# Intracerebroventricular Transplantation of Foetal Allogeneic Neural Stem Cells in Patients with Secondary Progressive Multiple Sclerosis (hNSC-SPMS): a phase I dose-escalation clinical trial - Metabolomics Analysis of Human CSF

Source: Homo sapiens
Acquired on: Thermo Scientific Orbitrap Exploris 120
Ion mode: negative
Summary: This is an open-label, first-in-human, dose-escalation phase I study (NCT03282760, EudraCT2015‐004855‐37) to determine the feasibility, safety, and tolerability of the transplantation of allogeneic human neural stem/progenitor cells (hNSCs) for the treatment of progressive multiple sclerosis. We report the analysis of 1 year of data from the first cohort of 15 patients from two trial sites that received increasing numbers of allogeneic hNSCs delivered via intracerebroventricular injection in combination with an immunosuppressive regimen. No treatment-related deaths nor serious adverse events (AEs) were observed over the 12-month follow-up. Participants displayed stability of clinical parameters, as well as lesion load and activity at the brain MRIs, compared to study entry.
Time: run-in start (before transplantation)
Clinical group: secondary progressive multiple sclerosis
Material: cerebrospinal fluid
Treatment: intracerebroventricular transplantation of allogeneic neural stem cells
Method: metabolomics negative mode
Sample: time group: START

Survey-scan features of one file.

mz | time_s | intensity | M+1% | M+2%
957.1518 | 157 | 1.2e5 | 92 | -
505.0515 | 157 | 1.1e5 | - | -
459.3331 | 157 | 8.1e4 | - | -
321.0628 | 157 | 8.1e4 | - | -
300.0305 | 157 | 7.6e4 | - | -
357.0503 | 157 | 7.3e4 | - | -
65.0145 | 157 | 5.7e5 | - | -
576.0878 | 157 | 3.3e5 | - | -
425.0710 | 157 | 2.5e5 | - | -
158.8710 | 157 | 1.1e5 | - | -
573.0909 | 157 | 1.2e6 | - | -
647.1098 | 157 | 1.0e6 | 54 | 71
389.0766 | 157 | 7.1e5 | 15 | 16
357.0138 | 157 | 5.1e5 | - | -
674.1286 | 157 | 4.2e5 | - | -
600.1098 | 157 | 3.4e5 | 55 | 34
167.0201 | 157 | 2.3e5 | - | -
375.0246 | 157 | 1.8e5 | - | -
723.1078 | 157 | 1.3e5 | - | -
554.1097 | 157 | 1.1e5 | - | -
359.0109 | 157 | 9.2e4 | - | -
508.0857 | 157 | 9.0e4 | - | -
123.9021 | 157 | 6.5e5 | - | -
277.2174 | 157 | 2.3e5 | - | -
535.0986 | 157 | 1.4e5 | - | -
351.0522 | 157 | 9.1e4 | - | -
750.1291 | 157 | 9.0e4 | - | -
391.3060 | 158 | 9.9e5 | - | -
112.9880 | 158 | 6.9e5 | 10 | -
803.1064 | 158 | 5.2e5 | - | -
467.1236 | 158 | 1.7e5 | - | -
318.9799 | 158 | 1.2e5 | - | -
147.9465 | 158 | 9.0e4 | - | -
555.1064 | 158 | 8.6e4 | - | -
669.2982 | 158 | 8.2e4 | - | -
467.0531 | 158 | 8.1e4 | - | -
341.1967 | 158 | 7.9e4 | - | -
545.0621 | 158 | 7.3e4 | - | -
221.8005 | 158 | 6.8e4 | - | -
725.0870 | 158 | 1.6e6 | 52 | 79
616.1048 | 158 | 8.3e5 | 42 | 28
449.0435 | 158 | 5.2e5 | 32 | 38
391.0195 | 158 | 5.1e5 | 28 | 19
613.0759 | 158 | 4.5e5 | 44 | 33
553.1092 | 158 | 4.1e5 | - | -
676.1080 | 158 | 4.0e5 | 64 | 31
327.2331 | 158 | 2.2e5 | - | -
581.1040 | 158 | 2.1e5 | 46 | -
377.0037 | 158 | 1.8e5 | - | -
93.0206 | 158 | 1.5e5 | - | -
509.0648 | 158 | 1.3e5 | - | -
597.0988 | 158 | 1.2e5 | - | -
786.1090 | 158 | 9.8e4 | - | -
826.1433 | 158 | 8.7e4 | - | -
155.8741 | 158 | 7.4e4 | - | -
649.0529 | 158 | 3.8e5 | 42 | 53
671.2677 | 158 | 3.8e5 | 51 | 42
753.2266 | 158 | 2.3e5 | 46 | -
681.2966 | 158 | 1.9e5 | - | -
698.2863 | 158 | 1.9e5 | - | -
171.1027 | 158 | 1.6e5 | - | -
788.1441 | 158 | 8.3e4 | - | -
673.0793 | 158 | 7.2e4 | - | -
676.0715 | 158 | 7.1e4 | - | -
575.0877 | 158 | 8.1e5 | - | -
574.0912 | 158 | 5.5e5 | - | -
166.9937 | 158 | 2.7e5 | - | -
537.1142 | 158 | 1.8e5 | - | -
577.0849 | 158 | 1.4e5 | - | -
358.0135 | 158 | 1.3e5 | - | -
392.3179 | 158 | 1.0e5 | - | -
569.4971 | 159 | 2.7e5 | 38 | -
227.0150 | 159 | 7.0e4 | - | -
820.1371 | 159 | 6.9e4 | - | -
674.1284 | 159 | 6.5e5 | 61 | 37
298.0464 | 159 | 4.9e5 | - | -
315.0579 | 159 | 4.2e5 | - | -
657.1382 | 159 | 1.7e5 | - | -
418.3441 | 159 | 1.2e5 | - | -
284.2676 | 159 | 8.7e4 | - | -
474.3883 | 159 | 8.1e4 | - | -
366.2686 | 159 | 6.0e5 | - | -
449.2945 | 159 | 1.5e5 | - | -
611.1329 | 159 | 1.2e5 | - | -
171.1391 | 159 | 1.2e5 | - | -
387.2752 | 159 | 1.2e5 | - | -
135.8948 | 159 | 7.2e4 | - | -
537.1322 | 159 | 7.9e5 | 38 | -
157.0870 | 159 | 1.0e5 | - | -
114.9363 | 159 | 8.3e4 | - | -
393.2960 | 159 | 7.2e4 | - | -
725.0871 | 160 | 1.1e6 | 53 | 74
375.2754 | 160 | 6.4e5 | 21 | -
752.1059 | 160 | 2.9e5 | - | -
445.0847 | 160 | 2.9e5 | - | -
509.0098 | 160 | 8.7e4 | - | -
513.0876 | 160 | 6.1e5 | 33 | 51
477.1110 | 160 | 3.3e5 | - | -
447.0818 | 160 | 1.6e5 | - | -
669.1204 | 160 | 1.2e5 | - | -
201.9061 | 160 | 1.1e5 | - | -
174.8872 | 160 | 9.4e4 | - | -
789.0339 | 160 | 2.3e5 | - | -
463.3280 | 160 | 2.1e5 | - | -
326.1877 | 160 | 1.9e5 | - | -
112.9993 | 160 | 1.3e5 | - | -
535.4126 | 160 | 9.3e4 | - | -
374.1168 | 161 | 9.0e5 | 30 | -
281.0702 | 161 | 5.9e5 | - | -
255.2330 | 161 | 5.8e5 | - | -
88.0040 | 161 | 3.4e5 | - | -
165.0194 | 161 | 2.7e5 | - | -
753.1040 | 161 | 2.4e5 | 76 | 39
161.0455 | 161 | 2.2e5 | - | -
149.0608 | 161 | 2.1e5 | - | -
749.0774 | 161 | 2.0e5 | - | -
156.9123 | 161 | 2.0e5 | - | -
115.0401 | 161 | 1.9e5 | - | -
240.0771 | 161 | 1.8e5 | - | -
115.0037 | 161 | 1.5e5 | - | -
117.0195 | 161 | 1.2e5 | - | -
156.9909 | 161 | 1.1e5 | - | -
285.0830 | 161 | 9.3e4 | - | -
266.1514 | 161 | 9.2e4 | - | -
179.0562 | 161 | 8.8e4 | - | -
116.0353 | 161 | 8.4e4 | - | -
135.9451 | 161 | 6.9e4 | - | -
223.0823 | 161 | 6.8e4 | - | -
623.2057 | 161 | 1.4e6 | 56 | 34
239.0775 | 161 | 1.4e6 | 10 | 7
89.0244 | 161 | 7.5e5 | - | -
659.0272 | 161 | 6.4e5 | 54 | 37
127.0013 | 161 | 6.1e5 | - | -
221.1215 | 161 | 5.7e5 | - | -
116.9725 | 161 | 5.6e5 | - | -
375.1139 | 161 | 5.1e5 | - | -
118.9328 | 161 | 4.0e5 | - | -
317.0372 | 161 | 4.0e5 | - | -
94.9807 | 161 | 3.9e5 | - | -
348.0748 | 161 | 3.6e5 | - | -
119.9470 | 161 | 3.6e5 | - | -
785.0538 | 161 | 3.4e5 | 55 | 70
275.0544 | 161 | 3.3e5 | - | -
143.9915 | 161 | 3.1e5 | - | -
103.0401 | 161 | 2.6e5 | - | -
130.9573 | 161 | 2.4e5 | - | -
129.0557 | 161 | 2.4e5 | - | -
128.0353 | 161 | 2.2e5 | - | -
428.3381 | 161 | 2.1e5 | - | -
408.9980 | 161 | 2.0e5 | - | -
146.9660 | 161 | 2.0e5 | - | -
163.0401 | 161 | 1.9e5 | - | -
750.0776 | 161 | 1.9e5 | - | -
118.9695 | 161 | 1.8e5 | - | -
172.9579 | 161 | 1.7e5 | - | -
449.0977 | 161 | 1.6e5 | - | -
323.1895 | 161 | 1.5e5 | - | -
161.9136 | 161 | 1.4e5 | - | -
101.0244 | 161 | 1.4e5 | - | -
156.0013 | 161 | 1.4e5 | - | -
136.9912 | 161 | 1.3e5 | - | -
282.0698 | 161 | 1.3e5 | - | -
365.0882 | 161 | 1.2e5 | - | -
89.0420 | 161 | 1.2e5 | - | -
159.0663 | 161 | 1.2e5 | - | -
134.0472 | 161 | 1.2e5 | - | -
129.0194 | 161 | 1.1e5 | - | -
656.0691 | 161 | 1.0e5 | - | -
454.2739 | 161 | 8.4e4 | - | -
539.3261 | 161 | 7.5e4 | - | -
291.2001 | 161 | 7.4e4 | - | -
821.1165 | 161 | 1.3e6 | 58 | 58
731.0666 | 161 | 9.5e5 | 64 | 50
227.2017 | 161 | 8.3e5 | - | -
349.0727 | 161 | 7.0e5 | 19 | -
315.0930 | 161 | 5.5e5 | - | -
521.1372 | 161 | 3.8e5 | 55 | -
593.1771 | 161 | 3.6e5 | 43 | 33
557.4972 | 161 | 1.7e5 | - | -
241.2173 | 161 | 1.5e5 | - | -
594.3756 | 161 | 1.3e5 | - | -
365.1640 | 161 | 1.3e5 | - | -
825.1426 | 161 | 1.3e5 | - | -
391.2888 | 161 | 1.2e5 | - | -
383.1569 | 161 | 9.8e4 | - | -
117.0557 | 161 | 9.7e4 | - | -
187.0976 | 161 | 9.1e4 | - | -
426.1864 | 161 | 7.9e4 | - | -
160.9372 | 161 | 7.4e4 | - | -
857.0931 | 161 | 9.7e5 | 61 | 68
431.0871 | 161 | 7.1e5 | 18 | 10
248.0799 | 161 | 4.9e5 | - | -
403.2888 | 161 | 1.5e5 | - | -
884.1122 | 161 | 1.4e5 | 85 | 55
377.2902 | 161 | 1.3e5 | - | -
535.4027 | 161 | 1.3e5 | - | -
372.2939 | 161 | 1.3e5 | - | -
221.0668 | 161 | 1.2e5 | - | -
309.2048 | 161 | 1.2e5 | - | -
146.0346 | 161 | 9.1e4 | - | -
433.0295 | 161 | 7.1e4 | - | -
199.0071 | 161 | 6.9e4 | - | -
587.1063 | 162 | 2.5e5 | - | -
589.0858 | 162 | 1.4e5 | - | -
617.4823 | 162 | 1.3e5 | - | -
282.9951 | 162 | 9.8e4 | - | -
359.0474 | 162 | 8.2e4 | - | -
418.3256 | 162 | 6.8e4 | - | -
300.0256 | 162 | 8.2e5 | 12 | -
373.0628 | 162 | 6.2e5 | 22 | -
389.0765 | 162 | 5.4e5 | 24 | 17
463.0591 | 162 | 3.0e5 | - | -
524.1117 | 162 | 2.5e5 | 47 | -
167.0201 | 162 | 2.0e5 | - | -
649.1067 | 162 | 7.9e4 | - | -
372.0648 | 162 | 9.6e5 | - | -
431.0326 | 162 | 3.3e5 | 27 | -
655.0683 | 162 | 2.3e5 | - | -
609.1537 | 162 | 2.0e5 | - | -
653.0884 | 162 | 1.4e5 | - | -
224.8035 | 162 | 1.4e5 | - | -
522.1011 | 162 | 1.3e5 | - | -
596.1019 | 162 | 9.7e4 | - | -
135.0425 | 162 | 9.2e4 | - | -
789.0352 | 162 | 4.7e5 | - | -
790.0356 | 162 | 4.0e5 | 73 | -
597.0813 | 162 | 2.0e5 | - | -
277.1843 | 162 | 1.5e5 | - | -
581.0497 | 162 | 1.5e5 | - | -
571.1116 | 162 | 9.9e4 | - | -
84.9512 | 162 | 8.6e4 | - | -
649.0888 | 162 | 8.2e4 | - | -
754.1036 | 162 | 8.2e4 | - | -
223.7983 | 162 | 7.0e4 | - | -
521.0829 | 163 | 1.1e6 | 39 | 21
717.1052 | 163 | 7.1e5 | 68 | 51
598.0813 | 163 | 1.5e5 | - | -
558.0598 | 163 | 9.8e4 | - | -
649.0527 | 163 | 2.8e5 | 33 | 58
613.0759 | 163 | 2.0e5 | 40 | -
833.1894 | 163 | 1.2e6 | 73 | 57
896.1839 | 163 | 1.1e6 | 84 | 67
149.0096 | 163 | 8.1e5 | - | -
951.1246 | 163 | 2.3e5 | - | -
953.1235 | 163 | 2.1e5 | 63 | 39
66.0098 | 163 | 1.2e5 | - | -
678.5524 | 163 | 8.1e4 | - | -
819.1559 | 163 | 7.4e4 | - | -
463.3278 | 164 | 6.8e5 | 25 | -
701.5942 | 164 | 4.4e5 | 52 | -
351.2307 | 164 | 3.9e5 | - | -
303.2329 | 164 | 3.8e5 | - | -
285.1604 | 164 | 1.7e5 | - | -
441.2804 | 164 | 1.2e5 | - | -
658.1028 | 164 | 9.5e4 | - | -
449.3120 | 164 | 8.9e4 | - | -
779.5707 | 164 | 7.1e4 | - | -
557.4971 | 164 | 1.2e6 | 41 | -
309.2048 | 164 | 6.6e5 | 16 | -
635.4746 | 164 | 5.1e5 | 53 | -
439.2832 | 164 | 3.9e5 | - | -
323.1896 | 164 | 3.1e5 | - | -
785.0537 | 164 | 3.1e5 | 75 | 65
647.1277 | 164 | 2.3e5 | 59 | -
126.9359 | 164 | 9.2e4 | - | -
533.0507 | 164 | 7.7e4 | - | -
299.2593 | 164 | 7.4e4 | - | -
611.1515 | 164 | 7.3e4 | - | -
388.2988 | 164 | 1.5e5 | - | -
80.0016 | 164 | 7.1e4 | - | -
877.2155 | 165 | 5.1e5 | 77 | -
412.3434 | 165 | 3.6e5 | 26 | -
952.1250 | 165 | 1.9e5 | - | -
316.0793 | 165 | 1.6e5 | - | -
672.1491 | 165 | 1.4e5 | 64 | -
685.1150 | 165 | 1.1e5 | - | -
89.0421 | 165 | 1.0e5 | - | -
610.1543 | 165 | 9.7e4 | - | -
919.0591 | 165 | 9.0e4 | - | -
612.3861 | 165 | 8.1e4 | - | -
931.1314 | 165 | 7.7e4 | - | -
302.0227 | 165 | 7.6e4 | - | -
149.0096 | 165 | 1.3e6 | - | -
519.1036 | 165 | 1.2e6 | 41 | 30
894.2056 | 165 | 1.1e6 | - | -
298.0464 | 165 | 7.3e5 | - | -
300.0257 | 165 | 6.7e5 | - | -
225.0620 | 165 | 4.9e5 | - | -
645.1304 | 165 | 3.9e5 | 60 | -
599.0602 | 165 | 3.1e5 | 54 | 31
725.0870 | 165 | 3.0e5 | 62 | 62
891.2311 | 165 | 2.5e5 | 88 | 55
897.2068 | 165 | 2.3e5 | - | -
881.0833 | 165 | 2.2e5 | 72 | 60
243.0533 | 165 | 2.0e5 | - | -
797.1259 | 165 | 2.0e5 | 78 | 65
241.0391 | 165 | 1.9e5 | - | -
728.0850 | 165 | 1.4e5 | 66 | -
317.0723 | 165 | 1.3e5 | - | -
505.0516 | 165 | 1.3e5 | - | -
657.1021 | 165 | 1.3e5 | - | -
151.0064 | 165 | 1.3e5 | - | -
752.1057 | 165 | 1.2e5 | - | -
579.1248 | 165 | 1.0e5 | - | -
669.1748 | 165 | 7.8e4 | - | -
660.0764 | 165 | 3.0e5 | 51 | -
226.0248 | 165 | 2.2e5 | - | -
594.3760 | 165 | 1.1e5 | - | -
818.1579 | 165 | 9.7e4 | - | -
419.1515 | 165 | 9.3e4 | - | -
275.0364 | 165 | 8.2e4 | - | -
194.9059 | 165 | 7.1e4 | - | -
150.0092 | 165 | 2.1e5 | - | -
167.0201 | 165 | 1.6e5 | - | -
247.0439 | 165 | 1.3e5 | - | -
173.0252 | 165 | 8.5e4 | - | -
166.0405 | 166 | 1.5e6 | 6 | -
567.0883 | 166 | 1.1e6 | 45 | 27
561.0528 | 166 | 8.3e5 | 25 | -
314.0825 | 166 | 6.4e5 | - | -
316.0745 | 166 | 3.0e5 | - | -
169.8338 | 166 | 1.6e5 | - | -
583.0291 | 166 | 9.8e4 | - | -
595.1023 | 166 | 6.2e5 | 52 | 31
242.0560 | 166 | 5.2e5 | - | -
315.0819 | 166 | 4.3e5 | - | -
879.2147 | 166 | 3.4e5 | 49 | -
74.9908 | 166 | 2.0e5 | - | -
577.0842 | 166 | 1.5e6 | 26 | -
523.0624 | 166 | 1.5e6 | - | -
895.2063 | 166 | 8.2e5 | - | -
302.9850 | 166 | 7.3e5 | - | -
451.0577 | 166 | 4.7e5 | - | -
435.0451 | 166 | 3.4e5 | - | -
529.0666 | 166 | 3.0e5 | - | -
92.0216 | 166 | 2.4e5 | - | -
657.0477 | 166 | 2.1e5 | - | -
445.0843 | 167 | 1.2e6 | - | -
275.0544 | 167 | 3.1e5 | - | -
582.1178 | 167 | 4.9e5 | - | -
119.9470 | 167 | 3.9e5 | - | -
317.0370 | 167 | 2.7e5 | - | -
543.1190 | 167 | 1.5e6 | 42 | 22
449.0436 | 167 | 9.9e5 | 23 | 22
575.1092 | 167 | 9.8e5 | 43 | -
683.1726 | 167 | 9.1e5 | 68 | 40
550.1273 | 167 | 8.2e5 | 36 | -
551.1482 | 167 | 7.2e5 | 44 | -
565.1639 | 167 | 6.0e5 | - | -
579.0523 | 167 | 5.6e5 | - | -
449.0980 | 167 | 5.4e5 | - | -
905.2281 | 167 | 3.8e5 | - | -
92.9280 | 167 | 3.3e5 | - | -
446.0842 | 168 | 4.4e5 | - | -
146.9659 | 168 | 1.6e5 | - | -
335.2206 | 168 | 6.8e5 | - | -
511.1152 | 168 | 5.0e5 | - | -
216.8538 | 168 | 2.5e5 | - | -
727.6099 | 168 | 9.3e5 | - | -
583.5129 | 168 | 5.6e5 | - | -
661.4902 | 168 | 5.6e5 | - | -
125.9000 | 168 | 3.0e5 | - | -
147.9589 | 168 | 2.9e5 | - | -
312.0985 | 169 | 3.6e5 | - | -
599.0603 | 169 | 2.5e5 | - | -
557.4790 | 169 | 2.2e5 | - | -
172.9579 | 169 | 1.5e5 | - | -
340.2032 | 169 | 1.1e5 | - | -
255.2330 | 169 | 1.1e6 | 18 | -
731.0662 | 169 | 7.1e5 | 61 | 59
429.1948 | 169 | 6.3e5 | - | -
833.3487 | 169 | 3.2e5 | - | -
613.5413 | 169 | 2.9e5 | 41 | -
449.2577 | 169 | 2.9e5 | - | -
87.0088 | 169 | 2.0e5 | - | -
611.3292 | 169 | 1.9e5 | - | -
333.1381 | 169 | 1.8e5 | - | -
408.2678 | 169 | 1.5e5 | - | -
101.0244 | 169 | 1.4e5 | - | -
877.2153 | 169 | 3.5e5 | - | -
536.3809 | 169 | 2.9e5 | - | -
617.4823 | 169 | 2.8e5 | - | -
822.1170 | 169 | 1.8e5 | - | -
225.0312 | 169 | 1.5e5 | - | -
751.0762 | 169 | 1.1e5 | - | -
127.8974 | 169 | 9.6e4 | - | -
785.0536 | 170 | 8.1e5 | 54 | 73
896.2052 | 170 | 6.1e5 | 51 | -
923.3992 | 170 | 4.2e5 | 47 | -
65.0145 | 170 | 2.9e5 | - | -
68.9958 | 170 | 2.8e5 | - | -
879.2140 | 170 | 2.0e5 | - | -
749.0768 | 170 | 2.0e5 | - | -
809.0433 | 170 | 1.8e5 | - | -
149.0608 | 170 | 1.8e5 | - | -
128.0354 | 170 | 1.4e5 | - | -
812.0723 | 170 | 1.2e5 | - | -
569.3279 | 170 | 1.1e5 | - | -
446.2415 | 170 | 1.0e5 | - | -
609.5100 | 170 | 1.3e6 | 41 | -
